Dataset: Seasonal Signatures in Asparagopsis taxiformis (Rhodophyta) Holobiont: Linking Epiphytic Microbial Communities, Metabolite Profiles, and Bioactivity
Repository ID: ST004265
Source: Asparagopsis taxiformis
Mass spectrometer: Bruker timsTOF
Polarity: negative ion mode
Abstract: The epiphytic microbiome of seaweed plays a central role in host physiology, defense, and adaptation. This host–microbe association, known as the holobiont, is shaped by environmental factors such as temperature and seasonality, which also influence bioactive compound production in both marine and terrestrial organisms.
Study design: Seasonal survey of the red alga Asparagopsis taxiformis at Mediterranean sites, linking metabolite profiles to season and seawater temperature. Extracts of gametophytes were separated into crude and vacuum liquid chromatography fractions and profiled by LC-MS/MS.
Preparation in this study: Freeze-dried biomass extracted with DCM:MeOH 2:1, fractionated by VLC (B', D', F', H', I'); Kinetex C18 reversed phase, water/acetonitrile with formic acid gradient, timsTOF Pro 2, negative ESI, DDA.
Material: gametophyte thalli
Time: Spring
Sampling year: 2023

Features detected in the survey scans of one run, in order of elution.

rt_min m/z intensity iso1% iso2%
9.41 447.237 2.4e3 - -
9.41 299.026 2.3e3 - -
9.41 244.787 1.6e3 - -
9.44 305.003 2.6e3 - -
9.44 599.543 2.1e3 - -
9.47 553.136 2.4e3 - -
9.47 661.002 2.0e3 - -
9.47 668.317 2.0e3 - -
9.47 411.258 1.7e3 - -
9.47 487.192 1.5e3 - -
9.50 477.357 2.1e3 - -
9.50 623.030 1.7e3 - -
9.50 258.844 1.3e3 - -
9.53 305.249 2.2e3 - -
9.56 652.287 3.0e3 - -
9.56 635.282 2.8e3 - -
9.59 421.148 1.1e3 - -
9.62 720.296 2.4e3 - -
9.62 403.324 1.8e3 - -
9.62 328.285 1.7e3 - -
9.65 243.180 1.9e3 - -
9.68 625.559 2.7e3 - -
9.68 653.428 2.0e3 - -
9.68 316.740 1.2e3 - -
9.72 421.281 1.7e3 - -
9.75 495.369 2.1e3 - -
9.75 563.248 1.7e3 - -
9.78 822.874 1.7e3 - -
9.84 641.230 1.9e3 - -
9.87 448.245 2.0e3 - -
9.90 525.373 1.9e3 - -
9.93 429.213 1.5e3 - -
9.96 442.265 2.0e3 - -
10.00 476.339 2.7e3 - -
10.00 456.271 1.9e3 - -
10.00 560.278 1.9e3 - -
10.00 667.307 1.7e3 - -
10.03 305.003 2.9e3 - -
10.06 397.332 2.1e3 - -
10.06 457.258 1.5e3 - -
10.06 620.297 1.3e3 - -
10.09 949.610 2.6e3 - -
10.09 435.297 2.1e3 - -
10.09 611.489 1.7e3 - -
10.09 925.568 1.5e3 - -
10.09 277.182 1.1e3 - -
10.12 626.271 1.8e3 - -
10.15 393.277 3.0e3 - -
10.15 665.536 2.7e3 - -
10.15 221.155 2.1e3 - -
10.22 734.309 2.9e3 - -
10.22 466.310 1.5e3 - -
10.22 491.182 1.3e3 - -
10.25 294.179 1.3e3 - -
10.34 851.489 3.0e3 - -
10.34 853.487 2.7e3 - -
10.34 889.463 2.2e3 - -
10.37 365.342 2.1e3 - -
10.37 223.028 1.9e3 - -
10.37 367.358 1.6e3 - -
10.37 165.041 1.4e3 - -
10.40 144.965 2.2e3 - -
10.40 199.170 1.9e3 - -
10.40 555.310 1.9e3 - -
10.40 478.357 1.9e3 - -
10.40 378.296 1.5e3 - -
10.43 397.331 2.0e3 - -
10.43 367.262 1.5e3 - -
10.43 198.898 1.5e3 - -
10.46 489.379 1.2e3 - -
10.50 556.267 2.4e3 - -
10.50 625.398 1.9e3 - -
10.50 689.317 1.2e3 - -
10.53 536.294 1.4e3 - -
10.53 477.278 1.3e3 - -
10.53 725.455 1.2e3 - -
10.56 515.282 2.9e3 - -
10.56 465.358 2.5e3 - -
10.56 127.001 2.4e3 - -
10.56 653.536 2.1e3 - -
10.56 475.344 2.0e3 - -
10.56 889.463 1.7e3 - -
10.59 418.343 2.5e3 - -
10.59 662.327 2.5e3 - -
10.59 463.343 2.2e3 - -
10.59 615.364 2.1e3 - -
10.59 966.553 1.8e3 - -
10.59 835.493 1.7e3 - -
10.59 883.479 1.3e3 - -
10.59 486.273 1.2e3 - -
10.62 1026.574 2.9e3 59 -
10.62 917.441 2.3e3 - -
10.62 715.418 2.2e3 - -
10.62 514.361 2.2e3 - -
10.62 598.370 2.1e3 - -
10.62 710.266 2.0e3 - -
10.62 647.306 1.9e3 - -
10.62 695.473 1.8e3 - -
10.62 174.077 1.7e3 - -
10.62 1012.557 1.7e3 - -
